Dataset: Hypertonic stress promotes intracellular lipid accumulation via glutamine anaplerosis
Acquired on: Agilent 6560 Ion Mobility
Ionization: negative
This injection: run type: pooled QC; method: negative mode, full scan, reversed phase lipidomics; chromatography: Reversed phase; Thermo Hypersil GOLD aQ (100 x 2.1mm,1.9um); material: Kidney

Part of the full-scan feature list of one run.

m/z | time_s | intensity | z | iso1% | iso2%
257.0035 | 686 | 9.3e3 | - | - | -
739.0433 | 686 | 9.3e3 | - | - | -
553.0267 | 686 | 9.2e3 | - | - | -
425.0137 | 686 | 9.0e3 | - | - | -
244.9977 | 686 | 8.7e3 | - | - | -
327.0028 | 686 | 8.5e3 | - | - | -
267.0060 | 686 | 8.1e3 | - | - | -
688.4886 | 687 | 2.4e4 | 1 | 34 | -
757.5027 | 687 | 1.2e4 | - | - | -
399.0117 | 687 | 1.1e4 | - | - | -
431.0122 | 687 | 1.1e4 | - | - | -
661.0359 | 687 | 1.1e4 | - | - | -
709.0379 | 687 | 1.1e4 | - | - | -
447.0181 | 687 | 1.0e4 | - | - | -
367.0078 | 687 | 1.0e4 | - | - | -
1452.0332 | 687 | 9.1e3 | - | - | -
239.0591 | 687 | 8.8e3 | - | - | -
165.0391 | 687 | 8.4e3 | - | - | -
216.9917 | 687 | 8.2e3 | - | - | -
214.9951 | 687 | 7.8e3 | - | - | -
925.5060 | 688 | 1.2e4 | - | - | -
274.9991 | 688 | 1.1e4 | - | - | -
511.0227 | 688 | 1.1e4 | - | - | -
807.0486 | 688 | 9.3e3 | - | - | -
295.0014 | 688 | 8.7e3 | - | - | -
1561.0381 | 688 | 8.1e3 | 1 | 83 | -
547.5094 | 688 | 7.9e3 | - | - | -
1478.0464 | 689 | 1.4e4 | 1 | 95 | -
323.0087 | 689 | 1.2e4 | - | - | -
607.0315 | 689 | 1.0e4 | - | - | -
859.0531 | 689 | 8.6e3 | - | - | -
696.5432 | 689 | 8.0e3 | 2 | 103 | -
222.9996 | 689 | 7.8e3 | - | - | -
1587.0501 | 690 | 1.4e4 | 1 | 95 | 52
247.0005 | 690 | 1.1e4 | - | - | -
445.0156 | 690 | 1.1e4 | - | - | -
804.5199 | 690 | 9.6e3 | - | - | -
651.0348 | 690 | 9.2e3 | - | - | -
714.5060 | 691 | 2.1e4 | 1 | 45 | -
1504.0590 | 691 | 1.4e4 | 1 | 117 | 57
395.0111 | 691 | 1.1e4 | - | - | -
283.0028 | 691 | 8.5e3 | - | - | -
862.5607 | 691 | 8.0e3 | 2 | 102 | -
573.0280 | 692 | 9.9e3 | - | - | -
669.0363 | 692 | 9.5e3 | - | - | -
660.4606 | 693 | 2.0e4 | 1 | 43 | -
313.0067 | 693 | 1.1e4 | - | - | -
617.0324 | 693 | 9.6e3 | - | - | -
441.0130 | 693 | 9.6e3 | - | - | -
664.4193 | 694 | 1.9e4 | 1 | 41 | -
1613.0644 | 694 | 1.8e4 | 1 | 101 | 58
694.4315 | 694 | 1.6e4 | - | - | -
911.5539 | 694 | 9.9e3 | - | - | -
693.4708 | 694 | 9.7e3 | - | - | -
180.9904 | 694 | 8.2e3 | - | - | -
951.5215 | 695 | 2.2e4 | 1 | 54 | -
405.0141 | 695 | 1.2e4 | - | - | -
363.0089 | 695 | 1.2e4 | - | - | -
401.0102 | 695 | 1.2e4 | - | - | -
535.0233 | 695 | 1.0e4 | - | - | -
665.0368 | 695 | 1.0e4 | - | - | -
557.0276 | 695 | 1.0e4 | - | - | -
683.0379 | 695 | 1.0e4 | - | - | -
757.0451 | 695 | 9.8e3 | - | - | -
691.0380 | 695 | 9.8e3 | - | - | -
337.0063 | 695 | 9.7e3 | - | - | -
735.0436 | 695 | 9.5e3 | - | - | -
851.0527 | 695 | 9.3e3 | - | - | -
783.0463 | 695 | 9.1e3 | - | - | -
743.0433 | 695 | 9.0e3 | - | - | -
887.0550 | 695 | 8.9e3 | 2 | 96 | -
603.0338 | 695 | 8.3e3 | - | - | -
931.0593 | 695 | 8.1e3 | - | - | -
373.0105 | 696 | 1.3e4 | - | - | -
463.0175 | 696 | 1.2e4 | - | - | -
317.0042 | 696 | 1.1e4 | - | - | -
623.0326 | 696 | 1.1e4 | - | - | -
595.0281 | 696 | 1.0e4 | - | - | -
549.0229 | 696 | 1.0e4 | - | - | -
581.0258 | 696 | 1.0e4 | - | - | -
641.0342 | 696 | 1.0e4 | - | - | -
491.0193 | 696 | 9.8e3 | - | - | -
489.0194 | 696 | 9.8e3 | - | - | -
689.0393 | 696 | 9.7e3 | - | - | -
575.0286 | 696 | 9.4e3 | - | - | -
647.0347 | 696 | 9.1e3 | - | - | -
303.0037 | 696 | 8.5e3 | - | - | -
901.0559 | 696 | 8.4e3 | - | - | -
979.0645 | 696 | 7.8e3 | - | - | -
339.3268 | 697 | 2.2e4 | - | - | -
286.9987 | 697 | 1.3e4 | - | - | -
395.0108 | 697 | 1.2e4 | - | - | -
627.0323 | 697 | 1.1e4 | - | - | -
471.0170 | 697 | 1.0e4 | - | - | -
499.0193 | 697 | 1.0e4 | - | - | -
673.0369 | 697 | 1.0e4 | - | - | -
609.0312 | 697 | 1.0e4 | - | - | -
633.0339 | 697 | 1.0e4 | - | - | -
599.0288 | 697 | 9.9e3 | - | - | -
297.0007 | 697 | 9.8e3 | - | - | -
